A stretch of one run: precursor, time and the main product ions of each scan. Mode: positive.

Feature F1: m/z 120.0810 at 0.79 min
105.0681 (1735)
120.0793 (10000)

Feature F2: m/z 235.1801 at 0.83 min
86.0953 (2162)
111.0431 (1157)
123.1230 (393)
173.0821 (1288)
192.8447 (939)
192.9889 (1092)
194.9808 (873)
204.9155 (1113)
217.1032 (3079)
235.1825 (10000)

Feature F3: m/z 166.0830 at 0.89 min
120.0801 (10000)
121.0879 (833)
123.0950 (524)
124.0790 (574)
131.0479 (791)
132.0518 (416)
143.9952 (733)
149.0527 (466)
162.0069 (874)

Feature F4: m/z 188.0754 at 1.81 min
101.0634 (1353)
115.0511 (397)
120.9878 (794)
136.9556 (691)
146.0627 (2869)
169.0920 (632)
188.0748 (10000)

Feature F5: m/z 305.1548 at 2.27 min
251.1203 (1202)
258.0457 (1202)
261.0495 (1221)
273.1103 (252)
281.8879 (1260)
305.1540 (10000)

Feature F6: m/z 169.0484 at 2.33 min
109.0272 (2969)
125.9869 (1016)
126.0345 (2305)
141.0541 (5664)
169.0445 (10000)

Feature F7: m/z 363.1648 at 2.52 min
89.0626 (858)
130.1037 (1003)
167.0653 (858)
211.0609 (647)
226.9734 (1100)
263.0278 (858)
280.1780 (679)
299.1342 (615)
303.0914 (486)
303.8918 (291)
305.1490 (469)
315.0718 (939)
315.1129 (922)
317.0893 (890)
322.8964 (760)
340.0522 (825)
357.4379 (210)
363.1660 (10000)

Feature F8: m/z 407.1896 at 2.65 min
239.0827 (407)
321.1328 (231)
346.1331 (484)
349.2100 (440)
407.1879 (10000)

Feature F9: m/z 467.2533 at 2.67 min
180.0756 (5362)
195.9734 (7539)
234.9337 (6086)
306.9852 (8408)
331.1237 (10000)
388.2810 (3770)
408.0743 (5507)
414.1326 (4783)
416.3423 (5072)
465.2198 (5941)

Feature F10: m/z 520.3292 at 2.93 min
89.0643 (1445)
133.0891 (2094)
177.1039 (858)
220.0191 (889)
259.1309 (572)
260.0601 (617)
276.9708 (572)
279.1341 (994)
283.1756 (1144)
288.9079 (648)
305.1389 (617)
320.9081 (1160)
321.1142 (738)
327.1962 (512)
365.0270 (527)
367.0467 (768)
411.1197 (783)
411.9372 (648)
415.2498 (813)
453.9495 (632)
502.2441 (663)
503.3040 (6914)
504.3072 (1943)
505.2941 (632)
517.3111 (738)
518.2125 (964)
520.3370 (10000)

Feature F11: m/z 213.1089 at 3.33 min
84.9598 (2159)
143.9997 (1847)
147.0036 (1307)
161.9959 (1989)
162.0150 (1221)
167.2024 (511)
172.9555 (1307)
178.1656 (1932)
195.1169 (1335)
213.1086 (10000)

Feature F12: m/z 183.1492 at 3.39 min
113.9680 (562)
156.1422 (10000)
157.1385 (1096)
158.9720 (871)
159.9671 (5869)
177.9781 (1124)
183.1511 (8848)

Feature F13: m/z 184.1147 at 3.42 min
81.0684 (772)
97.0469 (1508)
97.9744 (1948)
127.0947 (1802)
140.0431 (478)
140.1408 (1691)
156.1403 (2206)
159.9690 (2096)
161.1108 (1654)
161.9736 (1765)
162.1017 (1765)
163.1104 (2720)
167.0799 (956)
170.0587 (1912)
180.1140 (2720)
181.1223 (3787)
184.1121 (10000)

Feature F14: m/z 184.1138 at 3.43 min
79.0191 (1971)
104.0292 (2394)
113.9607 (1584)
125.0776 (2570)
125.0962 (669)
131.9706 (1408)
143.0892 (950)
143.9945 (1654)
153.0549 (2042)
156.1402 (2641)
159.0042 (1408)
160.9725 (2886)
161.0983 (10000)
162.1010 (3379)
163.1138 (2993)
165.0952 (1937)
177.9717 (1619)
178.9889 (1796)
179.1145 (5386)
181.1225 (2148)

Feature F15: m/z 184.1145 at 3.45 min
95.0134 (727)
99.0614 (786)
107.0152 (1395)
116.9668 (712)
131.9723 (608)
143.0829 (771)
145.1079 (1617)
156.1370 (771)
157.1375 (608)
159.9714 (861)
161.1011 (3828)
161.9414 (861)
162.1055 (1379)
163.1136 (831)
178.9556 (549)
179.1081 (2211)
181.1227 (742)
184.1167 (10000)

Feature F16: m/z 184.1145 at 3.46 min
93.0680 (1140)
99.0811 (1140)
99.9710 (801)
118.0292 (1245)
125.0783 (1034)
137.0583 (1034)
138.0936 (1456)
141.9590 (970)
143.0697 (1350)
143.0942 (1456)
143.9941 (992)
153.0494 (801)
156.1366 (1076)
159.9642 (4346)
161.0990 (5845)
163.1165 (1266)
165.0947 (1055)
167.1084 (1013)
177.9636 (1055)
179.1093 (5254)
179.7939 (316)
181.1323 (1224)
184.1150 (10000)

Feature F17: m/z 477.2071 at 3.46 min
117.0888 (1830)
163.0559 (1569)
173.1461 (1699)
181.1007 (1242)
210.1165 (1666)
219.0768 (1307)
233.0751 (1013)
251.0721 (2026)
251.1029 (850)
252.1422 (1569)
261.0846 (1732)
261.1242 (1013)
262.1344 (2354)
265.1358 (1797)
279.1380 (9185)
280.1530 (2255)
297.1440 (10000)
298.1576 (4150)
327.0823 (2288)
338.9748 (1209)
346.1462 (1111)
350.1099 (1177)
377.2156 (1405)
390.9690 (1536)
401.1249 (915)
417.9430 (3005)
429.0735 (1635)
467.1313 (948)

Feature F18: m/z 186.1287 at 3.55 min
79.0160 (1390)
93.0323 (1145)
109.0965 (1125)
125.0487 (1145)
127.0930 (2434)
128.0926 (1268)
140.0316 (798)
141.1283 (1493)
143.9895 (1472)
145.1082 (2045)
163.0756 (695)
163.1129 (9365)
164.1205 (3621)
181.1276 (5908)
181.1816 (429)
181.9457 (1370)
182.1341 (1615)
182.1567 (429)
186.1323 (10000)

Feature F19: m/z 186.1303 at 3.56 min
75.0268 (1058)
95.0239 (684)
107.0478 (1011)
119.9946 (1011)
127.0936 (3904)
145.1042 (1011)
163.0109 (762)
163.1138 (8022)
164.1133 (809)
167.1460 (684)
169.0836 (731)
181.1232 (4556)
181.9782 (1213)
182.1205 (980)
182.1357 (809)
186.1309 (10000)

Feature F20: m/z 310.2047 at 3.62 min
85.0263 (806)
107.0845 (1166)
131.0806 (645)
157.0445 (931)
159.9830 (223)
168.0356 (844)
181.0728 (496)
194.1643 (571)
195.1061 (645)
209.1513 (521)
224.1259 (422)
251.0365 (695)
251.1284 (881)
252.1332 (645)
269.9305 (459)
273.1786 (1129)
275.1981 (869)
276.2016 (347)
277.1639 (571)
303.2002 (571)
307.1421 (471)
308.1502 (447)
310.2016 (10000)

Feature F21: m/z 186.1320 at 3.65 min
101.0458 (444)
125.9680 (515)
127.0932 (462)
145.1023 (497)
153.1695 (542)
163.1162 (10000)
164.1120 (1421)
181.1254 (1803)
182.1233 (986)
186.1304 (5215)

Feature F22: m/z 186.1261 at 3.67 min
84.0899 (710)
93.0388 (909)
101.0619 (1046)
127.0921 (698)
145.1043 (585)
163.1142 (10000)
163.9664 (1096)
181.1210 (3635)
181.9665 (598)
182.1256 (660)
186.1301 (5444)

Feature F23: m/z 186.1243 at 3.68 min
89.0406 (776)
97.9901 (980)
103.0567 (1035)
107.0486 (647)
123.0477 (1276)
128.0887 (1646)
143.0880 (1368)
145.1012 (536)
163.1131 (5083)
164.1227 (961)
167.1014 (333)
180.9427 (1127)
181.1214 (3438)
182.1269 (1589)
186.1282 (10000)

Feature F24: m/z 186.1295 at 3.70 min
107.0555 (867)
127.0885 (737)
128.0948 (1113)
130.0807 (982)
145.1035 (1260)
145.9294 (917)
163.1141 (10000)
164.1160 (2242)
181.1275 (7119)
182.1288 (1244)
186.1311 (9458)

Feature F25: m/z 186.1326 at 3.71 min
93.0379 (698)
99.0618 (1395)
107.0548 (729)
127.0942 (440)
145.0938 (644)
145.1093 (783)
161.0964 (547)
163.1132 (10000)
176.0238 (429)
181.1247 (5249)
186.1313 (7695)

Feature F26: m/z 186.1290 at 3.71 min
107.0551 (584)
127.0922 (557)
145.1044 (1260)
146.1045 (941)
147.1020 (566)
163.1142 (9526)
163.9588 (393)
180.9817 (457)
181.1209 (1598)
182.0936 (420)
186.1281 (10000)

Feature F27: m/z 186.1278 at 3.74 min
89.0440 (726)
99.0644 (599)
125.0597 (461)
145.1043 (1428)
162.0043 (692)
163.1133 (10000)
163.9409 (714)
164.1068 (645)
167.1068 (668)
169.0815 (622)
169.1239 (576)
181.1252 (5244)
182.1259 (703)
186.1288 (5820)

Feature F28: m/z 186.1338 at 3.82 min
85.0666 (453)
93.0343 (461)
96.9566 (435)
117.9832 (444)
121.0679 (444)
127.0946 (948)
128.0970 (598)
145.1038 (965)
161.9706 (598)
163.1134 (10000)
163.9634 (453)
164.1181 (1332)
167.0656 (453)
180.0184 (453)
181.1253 (5288)
182.0983 (512)

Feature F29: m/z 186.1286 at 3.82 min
85.0430 (482)
93.0387 (750)
107.0552 (504)
111.0506 (573)
127.0955 (833)
128.0996 (405)
135.0800 (413)
145.0997 (1154)
146.1101 (428)
153.0499 (612)
163.1144 (10000)
164.1205 (1002)
181.1246 (4656)
182.1231 (589)
186.1304 (8579)

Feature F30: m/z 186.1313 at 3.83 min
95.0115 (600)
99.0624 (1199)
103.0550 (509)
107.0506 (520)
127.0915 (1007)
132.1018 (814)
145.1002 (837)
145.9322 (713)
163.0005 (826)
163.1140 (9707)
164.1149 (1256)
169.0813 (543)
177.0107 (498)
181.1243 (3350)
181.9487 (441)
186.1307 (10000)

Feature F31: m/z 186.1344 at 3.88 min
77.0042 (757)
99.0645 (576)
127.0950 (1333)
135.0871 (587)
140.0723 (475)
145.1050 (1740)
163.1145 (10000)
164.1167 (2338)
166.0702 (768)
181.1223 (2621)
181.9492 (768)
182.1241 (441)
182.1323 (644)

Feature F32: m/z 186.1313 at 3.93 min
127.0944 (1074)
145.1065 (1140)
163.1151 (10000)
164.1178 (594)
181.1248 (2286)
182.1266 (612)
186.1298 (6226)

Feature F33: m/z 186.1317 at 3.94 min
99.0609 (682)
100.0632 (418)
103.0555 (440)
127.0984 (1151)
134.0168 (491)
139.1093 (403)
145.1018 (587)
160.1501 (491)
163.1146 (10000)
164.1156 (836)
181.0075 (418)
181.1240 (3762)
186.1299 (8379)

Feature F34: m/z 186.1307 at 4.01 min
85.1041 (567)
127.0903 (1100)
162.9471 (421)
163.1145 (10000)
163.1827 (447)
163.9332 (602)
164.1226 (911)
181.1238 (4949)
181.9474 (515)
182.1374 (807)
186.1298 (8066)

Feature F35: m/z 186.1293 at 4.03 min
89.0454 (695)
99.0630 (488)
105.0378 (581)
127.0946 (1536)
128.0972 (467)
134.0111 (529)
135.0859 (809)
145.1035 (1898)
152.1512 (540)
163.1161 (10000)
164.1126 (623)
164.1463 (540)
181.1252 (6274)
186.1300 (8633)

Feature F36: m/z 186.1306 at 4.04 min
127.0920 (792)
145.1035 (732)
163.1155 (10000)
164.1162 (601)
181.1259 (2507)
186.1295 (7480)

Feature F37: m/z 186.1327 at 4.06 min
79.0208 (493)
99.0634 (626)
127.0932 (1890)
128.9559 (405)
145.1043 (2225)
163.0104 (443)
163.1156 (10000)
164.1177 (1466)
167.1282 (449)
181.1254 (5386)
182.1284 (670)
186.1290 (8491)

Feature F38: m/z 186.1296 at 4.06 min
93.0344 (512)
127.0923 (870)
129.0910 (417)
145.1036 (1024)
163.1150 (10000)
164.1165 (637)
181.1246 (2971)
181.9498 (447)
186.1313 (9512)

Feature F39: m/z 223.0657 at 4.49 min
165.1222 (1760)
177.0592 (2446)
180.1227 (1760)
191.0031 (3047)
192.0018 (3091)
200.9709 (2061)
207.0498 (1545)
208.0317 (1545)
209.0101 (1760)
223.0619 (10000)

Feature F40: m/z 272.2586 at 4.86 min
97.9883 (1903)
115.0756 (1498)
139.0604 (1752)
172.1451 (1270)
182.9090 (1498)
202.1028 (1675)
208.2040 (812)
230.1283 (939)
237.1400 (508)
254.2113 (964)
254.2448 (5508)
255.1156 (1421)
255.2541 (1903)
272.2555 (10000)

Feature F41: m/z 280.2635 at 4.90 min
97.0635 (658)
138.1358 (581)
139.1098 (632)
150.0182 (297)
162.9564 (503)
227.9949 (142)
243.9683 (542)
250.2524 (1110)
253.2688 (555)
260.2315 (658)
262.2560 (826)
280.2606 (10000)

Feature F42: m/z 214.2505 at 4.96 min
86.9575 (975)
144.0002 (849)
172.9574 (991)
187.1165 (267)
195.1418 (1934)
196.1348 (487)
214.2512 (10000)

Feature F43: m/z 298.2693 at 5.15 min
95.0831 (1576)
155.1051 (606)
155.1442 (1545)
210.1909 (1394)
216.1115 (2030)
251.0439 (909)
256.2658 (1364)
257.2372 (1848)
262.2515 (697)
263.2570 (1302)
265.1617 (1515)
275.2543 (1273)
280.2637 (10000)
281.1723 (1121)
281.2741 (1455)

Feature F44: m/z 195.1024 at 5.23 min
92.9670 (1820)
149.0590 (2512)
167.0700 (10000)
177.1252 (1512)
195.0987 (9023)

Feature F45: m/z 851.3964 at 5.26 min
437.1918 (10000)
438.1977 (1400)
563.9676 (404)
675.9815 (640)
808.0019 (2377)
809.0058 (933)

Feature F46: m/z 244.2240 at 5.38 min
95.0828 (1388)
113.0600 (1337)
165.1702 (1388)
175.0357 (437)
183.1668 (848)
214.1459 (1799)
217.0737 (1543)
226.1365 (1182)
226.2144 (1927)
227.1933 (1902)
244.2263 (10000)

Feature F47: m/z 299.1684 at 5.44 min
86.0984 (397)
91.0544 (5977)
137.1368 (1958)
145.1792 (476)
149.0965 (1138)
159.0112 (2222)
159.1075 (1403)
181.0799 (476)
195.1695 (1931)
201.1118 (1111)
213.0541 (900)
219.9712 (450)
235.0842 (1455)
241.0042 (1720)
255.0555 (1190)
257.2555 (3704)
265.2127 (1614)
275.2523 (1666)
280.0394 (1111)
281.2065 (1666)
282.1618 (1085)
282.2829 (2593)
282.8105 (291)
283.1770 (291)
283.2784 (450)
299.1691 (10000)

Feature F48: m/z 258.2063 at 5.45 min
76.0368 (4602)
153.1250 (1619)
183.0332 (1841)
183.1740 (6064)
187.1412 (381)
194.9888 (1492)
224.1437 (1650)
229.0439 (349)
258.2031 (10000)

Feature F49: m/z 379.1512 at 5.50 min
129.0822 (835)
209.1102 (1011)
212.1154 (979)
225.0939 (562)
263.2021 (658)
286.1142 (835)
315.1353 (1220)
358.2286 (546)
362.1694 (674)
363.2613 (770)
374.1471 (1043)
377.2603 (722)
379.1527 (10000)

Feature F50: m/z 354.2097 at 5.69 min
91.0555 (1810)
131.0871 (742)
169.0338 (682)
182.1515 (682)
213.0640 (653)
256.1027 (712)
295.1703 (668)
307.2546 (519)
313.1810 (4480)
313.3297 (668)
314.1845 (1083)
319.2514 (1083)
329.2539 (415)
331.0660 (490)
331.1927 (10000)
332.1053 (490)
332.2027 (1943)
332.9687 (653)
333.0385 (490)
333.1794 (594)
337.2325 (549)
349.2054 (460)

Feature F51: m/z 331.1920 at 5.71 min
86.1002 (1925)
91.0564 (1597)
101.0581 (446)
107.0863 (1432)
159.1090 (939)
171.0101 (939)
270.1020 (1503)
275.2314 (1057)
311.1510 (916)
313.1866 (1432)
329.1907 (1597)
331.1967 (10000)

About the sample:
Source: Homo sapiens
Instrument: maXis
Study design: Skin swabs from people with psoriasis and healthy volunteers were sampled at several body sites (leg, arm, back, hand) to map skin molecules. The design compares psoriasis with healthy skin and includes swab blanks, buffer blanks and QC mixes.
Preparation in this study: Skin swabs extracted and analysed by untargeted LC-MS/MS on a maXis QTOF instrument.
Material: skin swab
Clinical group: healthy
Data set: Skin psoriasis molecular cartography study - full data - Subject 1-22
